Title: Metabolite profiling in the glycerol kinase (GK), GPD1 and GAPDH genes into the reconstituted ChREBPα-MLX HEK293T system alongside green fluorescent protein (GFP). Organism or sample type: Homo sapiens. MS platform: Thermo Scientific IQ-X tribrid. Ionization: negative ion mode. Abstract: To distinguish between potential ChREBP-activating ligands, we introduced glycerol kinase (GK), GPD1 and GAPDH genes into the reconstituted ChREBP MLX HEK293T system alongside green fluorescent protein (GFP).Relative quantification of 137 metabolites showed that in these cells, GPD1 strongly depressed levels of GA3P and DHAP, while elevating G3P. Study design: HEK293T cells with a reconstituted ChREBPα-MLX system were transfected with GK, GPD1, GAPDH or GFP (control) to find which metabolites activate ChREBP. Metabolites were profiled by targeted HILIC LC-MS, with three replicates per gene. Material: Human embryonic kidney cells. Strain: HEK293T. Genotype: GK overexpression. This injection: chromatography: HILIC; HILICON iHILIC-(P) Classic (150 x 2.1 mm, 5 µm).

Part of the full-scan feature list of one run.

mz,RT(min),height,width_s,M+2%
293.898,15.11,9.5e4,12,-
485.798,15.11,8.3e4,6,-
288.895,15.11,8.0e4,13,-
619.744,15.11,7.7e4,7,-
599.749,15.11,6.5e4,7,-
627.732,15.11,5.8e4,6,-
497.803,15.11,5.5e4,9,-
888.620,15.11,5.4e4,7,-
700.710,15.11,5.3e4,7,-
713.700,15.11,4.9e4,6,-
596.744,15.11,4.4e4,7,-
680.714,15.11,4.3e4,6,-
516.797,15.11,3.1e4,7,-
537.796,15.11,3.0e4,7,-
702.709,15.11,2.7e4,6,-
272.901,15.11,2.7e4,12,-
806.674,15.11,2.6e4,6,-
768.681,15.11,2.5e4,6,-
142.996,15.11,2.4e4,22,-
243.922,15.11,2.0e4,12,-
372.348,15.11,1.7e4,6,-
521.800,15.11,1.5e4,6,-
82.975,15.11,1.5e4,27,-
288.914,15.11,1.4e4,7,-
594.746,15.14,1.7e5,7,-
440.802,15.14,1.7e5,7,10
220.944,15.14,1.6e5,13,-
676.692,15.14,1.4e5,7,-
203.929,15.14,1.3e5,13,-
325.867,15.14,1.2e5,10,-
379.834,15.14,1.2e5,9,-
782.656,15.14,8.9e4,7,-
253.906,15.14,8.3e4,12,-
431.831,15.14,7.9e4,9,-
556.752,15.14,7.0e4,9,-
358.857,15.14,6.5e4,12,-
668.705,15.14,6.5e4,6,-
493.785,15.14,6.4e4,7,-
309.872,15.14,6.2e4,10,-
607.736,15.14,6.0e4,7,-
